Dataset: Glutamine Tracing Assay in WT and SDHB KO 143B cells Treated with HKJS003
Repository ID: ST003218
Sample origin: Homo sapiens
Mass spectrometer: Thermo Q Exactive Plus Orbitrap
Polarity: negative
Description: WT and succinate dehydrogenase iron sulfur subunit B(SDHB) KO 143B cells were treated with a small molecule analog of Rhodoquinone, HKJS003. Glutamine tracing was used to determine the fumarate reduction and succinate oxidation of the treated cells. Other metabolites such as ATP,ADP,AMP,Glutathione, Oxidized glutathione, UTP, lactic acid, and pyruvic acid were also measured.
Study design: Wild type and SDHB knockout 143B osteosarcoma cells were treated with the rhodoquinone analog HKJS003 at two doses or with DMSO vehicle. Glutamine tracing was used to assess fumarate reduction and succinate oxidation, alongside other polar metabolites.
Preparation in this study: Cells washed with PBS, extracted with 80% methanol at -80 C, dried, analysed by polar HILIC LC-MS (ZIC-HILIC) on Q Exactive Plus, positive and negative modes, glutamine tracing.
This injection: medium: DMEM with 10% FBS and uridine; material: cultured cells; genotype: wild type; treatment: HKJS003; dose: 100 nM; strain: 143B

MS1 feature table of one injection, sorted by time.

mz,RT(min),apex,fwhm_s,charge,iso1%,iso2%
241.121,3.73,6.0e4,4,-,-,-
216.052,3.73,5.9e4,6,-,-,-
152.082,3.73,5.9e4,10,-,-,-
278.116,3.73,5.8e4,4,-,-,-
238.073,3.73,5.8e4,4,-,-,-
149.082,3.73,5.6e4,12,-,-,-
253.121,3.73,5.6e4,4,-,-,-
268.096,3.73,5.5e4,4,-,-,-
135.038,3.73,5.5e4,17,-,-,-
239.068,3.73,5.5e4,4,-,-,-
254.105,3.73,5.4e4,4,-,-,-
231.100,3.73,5.4e4,4,-,-,-
273.111,3.73,5.3e4,4,-,-,-
123.030,3.75,5.9e4,20,-,-,-
137.071,3.75,5.7e4,35,-,-,-
139.975,3.83,6.6e4,41,-,-,-
191.082,3.85,1.7e5,20,-,-,-
138.055,3.85,6.5e4,22,-,-,-
150.055,3.88,2.3e5,15,-,-,-
166.050,3.95,1.0e5,19,-,-,-
204.066,3.97,6.0e4,13,-,-,-
88.003,3.97,5.3e4,44,-,-,-
179.034,4.00,5.3e4,13,-,-,-
75.007,4.05,4.4e5,39,-,-,-
192.033,4.05,2.6e5,23,-,-,-
155.070,4.05,6.3e4,134,-,-,-
169.123,4.05,5.9e4,120,-,-,-
71.013,4.05,5.7e4,48,-,-,-
252.088,4.09,1.4e5,20,-,-,-
121.059,4.09,5.9e4,19,-,-,-
170.046,4.09,5.5e4,13,-,-,-
151.012,4.09,5.3e4,12,-,-,-
147.055,4.09,5.3e4,22,-,-,-
117.020,4.12,1.3e5,10,-,-,-
176.057,4.12,7.4e4,13,-,-,-
117.045,4.12,5.9e4,12,-,-,-
162.022,4.12,5.3e4,13,-,-,-
182.047,4.14,7.1e4,13,-,-,-
158.054,4.14,6.7e4,13,-,-,-
106.044,4.14,6.3e4,10,-,-,-
132.039,4.14,6.2e4,13,-,-,-
206.046,4.14,5.6e4,35,-,-,-
144.019,4.14,5.3e4,10,-,-,-
289.102,4.17,7.5e4,25,-,-,-
113.023,4.17,6.6e4,46,-,-,-
150.001,4.17,6.1e4,64,-,-,-
162.959,4.19,1.0e5,82,-,-,-
137.046,4.19,8.0e4,13,-,-,-
228.932,4.22,5.6e4,59,-,-,-
164.071,4.22,5.4e4,38,-,-,-
143.915,4.26,7.7e4,20,-,-,-
236.060,4.27,6.3e4,20,-,-,-
137.940,4.29,6.8e4,118,-,-,-
185.111,4.31,5.5e4,6,-,-,-
221.104,4.34,1.0e5,19,-,-,-
88.039,4.36,2.6e5,9,-,-,-
117.020,4.36,1.1e5,7,-,-,-
88.011,4.36,7.4e4,13,-,-,-
158.054,4.36,6.3e4,4,-,-,-
132.011,4.39,1.8e5,16,-,-,-
277.018,4.39,1.6e5,10,-,-,-
110.975,4.41,2.1e5,14,-,-,-
114.019,4.43,4.2e5,58,-,-,-
111.055,4.43,2.8e5,16,-,-,-
134.071,4.43,2.5e5,13,-,-,-
96.055,4.43,2.4e5,16,-,-,-
97.039,4.43,2.4e5,13,-,-,-
98.035,4.43,1.8e5,13,-,-,-
110.043,4.43,1.4e5,19,-,-,-
104.024,4.43,1.1e5,12,-,-,-
137.046,4.43,1.0e5,12,-,-,-
94.040,4.43,9.6e4,9,-,-,-
100.998,4.43,9.1e4,10,-,-,-
84.019,4.43,8.2e4,7,-,-,-
137.071,4.43,7.0e4,12,-,-,-
159.102,4.43,5.9e4,20,-,-,-
220.084,4.43,5.3e4,7,-,-,-
76.003,4.46,4.0e5,9,-,-,-
149.046,4.46,3.9e5,12,-,-,-
94.003,4.46,3.6e5,7,-,-,-
150.030,4.46,2.4e5,14,-,-,-
152.046,4.46,2.2e5,10,-,-,-
161.082,4.46,2.1e5,14,-,-,-
135.030,4.46,2.1e5,13,-,-,-
117.020,4.46,2.1e5,6,-,-,-
115.014,4.46,1.8e5,7,-,-,-
176.082,4.46,1.7e5,7,-,-,-
140.046,4.46,1.7e5,10,-,-,-
158.071,4.46,1.6e5,19,-,-,-
162.078,4.46,1.6e5,13,-,-,-
155.035,4.46,1.6e5,10,-,-,-
188.057,4.46,1.6e5,9,-,-,-
200.057,4.46,1.5e5,9,-,-,-
147.030,4.46,1.5e5,7,-,-,-
176.046,4.46,1.3e5,16,-,-,-
176.057,4.46,1.3e5,10,-,-,-
179.057,4.46,1.2e5,7,-,-,-
199.073,4.46,1.2e5,14,-,-,-
193.072,4.46,1.2e5,7,-,-,-
162.030,4.46,1.2e5,12,-,-,-
